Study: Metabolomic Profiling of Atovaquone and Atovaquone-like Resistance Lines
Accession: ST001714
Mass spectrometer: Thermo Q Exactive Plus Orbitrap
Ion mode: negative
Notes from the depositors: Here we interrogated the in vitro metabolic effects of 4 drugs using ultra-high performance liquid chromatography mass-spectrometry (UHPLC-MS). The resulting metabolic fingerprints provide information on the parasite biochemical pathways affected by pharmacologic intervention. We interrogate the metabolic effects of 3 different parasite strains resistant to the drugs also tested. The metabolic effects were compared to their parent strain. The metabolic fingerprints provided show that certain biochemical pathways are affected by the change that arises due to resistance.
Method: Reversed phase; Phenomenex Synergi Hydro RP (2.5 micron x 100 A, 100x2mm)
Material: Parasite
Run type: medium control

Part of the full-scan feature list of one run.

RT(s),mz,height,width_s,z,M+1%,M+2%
224,309.031,8.0e5,50,-,-,-
231,132.030,1.3e8,15,-,-,-
231,115.004,3.6e6,16,1,6,1
231,88.040,3.5e6,15,1,4,-
231,134.034,8.7e5,14,1,6,-
231,115.921,6.9e5,151,-,-,-
231,114.020,1.4e6,15,1,7,-
233,265.067,1.5e6,11,1,9,2
234,133.033,5.1e6,15,1,1,-
235,287.049,1.1e7,17,1,9,-
235,442.069,1.7e6,16,1,12,-
235,231.955,1.6e6,14,1,4,3
235,271.948,8.0e5,55,-,-,-
235,143.976,7.7e5,15,1,3,-
240,219.077,4.2e6,7,1,12,1
244,236.015,9.0e5,17,1,6,-
255,141.017,1.8e7,71,1,5,-
255,223.020,1.5e6,67,1,7,-
255,180.088,9.6e5,150,-,-,-
273,158.939,2.3e6,72,1,2,-
273,121.029,1.6e6,79,-,-,-
273,211.010,7.8e5,84,-,-,-
274,151.061,2.2e6,133,1,6,2
275,155.002,8.7e5,72,1,3,2
291,425.081,4.2e6,8,1,13,9
291,447.062,8.9e5,8,1,13,7
300,274.104,1.0e6,8,1,10,1
303,217.003,2.5e6,69,1,7,-
309,249.978,9.8e5,80,1,7,-
311,207.077,2.8e6,4,1,11,1
311,190.051,1.1e6,5,1,12,-
312,178.972,2.6e6,3,1,2,1
312,216.928,2.1e6,3,-,-,-
312,314.905,1.9e6,4,-,-,-
312,305.054,9.7e5,6,1,11,-
313,510.858,1.1e6,4,-,-,-
313,160.935,1.0e6,7,-,-,-
315,196.894,6.8e6,11,-,-,-
315,197.894,7.5e5,19,1,14,-
316,152.002,5.1e6,8,1,3,4
316,167.997,1.6e6,9,1,5,5
316,116.928,2.0e7,36,-,-,-
316,117.928,2.3e6,36,1,7,-
316,114.934,9.6e5,38,-,-,-
316,194.919,7.6e5,2,-,-,-
317,194.975,6.9e5,2,-,-,-
318,194.917,7.8e5,3,-,-,-
319,158.925,2.9e6,11,-,-,-
319,174.947,1.1e6,10,-,-,-
319,156.990,9.0e5,21,-,-,-
319,195.950,8.3e5,30,-,-,-
320,176.935,1.2e8,24,-,-,-
320,196.950,6.0e6,33,-,-,-
320,178.940,1.9e6,23,-,-,-
321,194.918,9.7e5,7,-,-,-
321,194.975,6.6e5,2,-,-,-
326,174.947,1.0e6,43,-,-,-
327,140.976,1.5e6,34,-,-,-
327,194.946,3.5e8,33,-,-,-
327,196.894,4.7e6,3,-,-,-
330,194.975,7.2e5,5,-,-,-
330,194.919,8.8e5,7,-,-,-
334,167.997,9.5e5,7,1,4,-
334,152.002,3.3e6,7,1,4,5
335,194.974,7.3e5,5,-,-,-
341,178.940,7.6e5,8,-,-,-
343,130.087,6.5e5,31,-,-,-
346,196.894,5.5e6,79,-,-,-
354,164.071,6.5e7,8,1,10,-
354,262.048,2.6e7,9,1,10,1
354,147.045,8.8e5,8,1,9,-
362,96.979,1.4e6,3,-,-,-
363,87.045,5.6e6,53,-,-,-
363,151.061,1.3e6,40,-,-,-
363,130.087,7.5e5,31,1,9,-
364,117.929,9.8e5,41,-,-,-
364,216.928,6.5e5,7,-,-,-
364,96.960,1.2e6,4,-,-,-
365,96.980,9.9e5,3,-,-,-
366,96.976,1.0e6,5,-,-,-
367,96.960,1.0e6,4,-,-,-
368,96.959,1.1e6,2,-,-,-
369,96.960,7.6e5,4,-,-,-
372,96.979,1.1e6,7,-,-,-
372,96.960,7.4e5,4,-,-,-
375,96.962,9.1e5,3,-,-,-
379,96.960,1.2e6,6,-,-,-
381,96.979,1.4e6,4,-,-,-
381,96.960,1.0e6,3,-,-,-
383,96.959,1.4e6,9,-,-,-
384,96.979,1.7e6,11,-,-,-
384,140.976,6.8e5,21,-,-,-
385,96.976,1.0e6,7,-,-,-
385,96.981,7.8e5,2,-,-,-
388,96.963,7.6e5,5,-,-,-
389,130.087,8.5e5,17,-,-,-
389,130.944,8.5e5,28,-,-,-
389,96.987,6.7e5,3,-,-,-
390,96.959,1.4e6,4,-,-,-
393,96.977,8.9e5,3,-,-,-
394,96.979,1.7e6,3,-,-,-
394,96.960,9.4e5,2,-,-,-
397,178.940,7.0e5,20,-,-,-
398,96.979,1.9e6,3,-,-,-
398,194.974,6.6e5,11,-,-,-
398,96.959,1.4e6,8,-,-,-
398,96.987,6.4e5,3,-,-,-
399,96.979,2.0e6,7,-,-,-
399,96.959,1.1e6,3,-,-,-
399,96.952,7.1e5,7,-,-,-
402,96.979,1.5e6,3,-,-,-
402,151.061,8.5e5,6,-,-,-
403,96.963,1.3e6,5,-,-,-
403,96.960,1.1e6,3,-,-,-
403,130.944,8.1e5,5,-,-,-
405,96.960,1.3e6,2,-,-,-
406,96.960,1.9e6,3,-,-,-
406,96.987,7.0e5,6,-,-,-
407,96.979,1.0e6,6,-,-,-
408,194.918,7.3e5,9,-,-,-
409,96.961,1.9e6,4,-,-,-
409,130.944,8.0e5,28,-,-,-
409,96.952,6.4e5,6,-,-,-
409,96.960,1.7e6,3,-,-,-
409,178.940,9.9e5,18,-,-,-
410,292.923,1.1e8,45,1,0,3
410,390.900,2.8e7,50,-,-,-
410,488.877,9.6e6,54,1,1,-
410,194.919,6.5e5,5,-,-,-
410,586.854,4.7e6,60,-,-,-
410,392.904,8.9e5,49,-,-,-
411,96.979,1.9e6,7,-,-,-
411,156.990,1.6e6,59,-,-,-
411,158.925,1.2e6,32,-,-,-
411,194.974,7.1e5,7,-,-,-
411,96.953,6.4e5,2,-,-,-
412,140.976,7.5e5,10,-,-,-
414,96.969,5.0e8,62,-,-,-
414,98.974,4.4e6,62,-,-,-
414,196.894,3.9e6,13,-,-,-
414,684.831,1.8e6,56,-,-,-
414,194.918,7.0e5,5,-,-,-
417,96.979,1.4e6,5,-,-,-
418,96.960,1.5e6,3,-,-,-
419,96.979,1.6e6,6,-,-,-
419,96.962,1.3e6,7,-,-,-
420,155.865,3.3e6,63,-,-,-
420,96.960,1.6e6,4,-,-,-
420,135.895,8.2e5,16,-,-,-
421,96.980,1.2e6,3,-,-,-
421,156.991,1.1e6,5,-,-,-
422,153.868,5.1e6,63,-,-,-
422,96.960,8.0e5,3,-,-,-
422,190.037,7.9e5,22,1,9,-
430,198.808,6.8e5,16,-,-,-
431,270.139,7.6e5,5,1,12,64
433,197.808,3.4e7,16,-,-,-
433,195.811,2.7e7,16,-,-,-
433,199.805,1.6e7,16,1,2,22
433,160.842,2.0e6,15,1,4,104
433,193.816,1.6e6,16,-,-,-
433,201.101,1.5e6,15,-,-,-
434,608.836,9.9e5,18,-,-,-
434,200.097,1.6e7,15,-,-,-
434,202.095,1.1e7,14,1,9,17
434,412.882,4.2e6,17,-,-,-
434,510.859,1.8e6,19,-,-,-
435,154.928,2.1e6,28,-,-,-
435,314.905,3.5e6,14,-,-,-
435,216.928,2.7e6,16,-,-,-
439,214.113,8.9e6,5,1,10,67
439,218.107,1.0e6,5,1,9,-
439,130.944,8.6e5,5,-,-,-
439,265.169,7.3e5,5,-,-,-
440,134.895,1.8e7,18,-,-,-
440,134.943,1.5e7,50,-,-,-
440,136.891,6.0e6,18,-,-,-
440,135.895,2.0e6,20,1,6,39
440,132.946,4.3e7,48,-,-,-
440,270.139,9.0e5,5,1,12,64
442,156.925,8.0e5,24,-,-,-
442,231.803,7.2e5,12,-,-,-
444,234.802,1.1e6,11,-,-,-
444,230.801,8.5e5,11,-,-,-
444,233.800,6.8e5,13,-,-,-
444,232.801,6.8e5,11,-,-,-
444,234.799,6.7e5,12,-,-,-
444,236.799,9.9e5,12,-,-,-
444,228.803,6.8e5,12,-,-,-
457,139.015,2.6e6,5,1,6,1
465,257.164,3.1e6,33,-,-,-
467,258.157,1.5e7,33,1,14,-
467,92.928,1.2e6,30,-,-,-
468,256.160,2.3e7,34,-,-,-
469,199.969,1.4e7,6,1,3,9
469,260.154,2.6e6,32,-,-,-
470,146.867,6.6e5,24,-,-,-
471,94.925,7.9e5,35,-,-,-
471,144.869,6.9e5,5,-,-,-
471,128.009,1.1e6,2,-,-,-
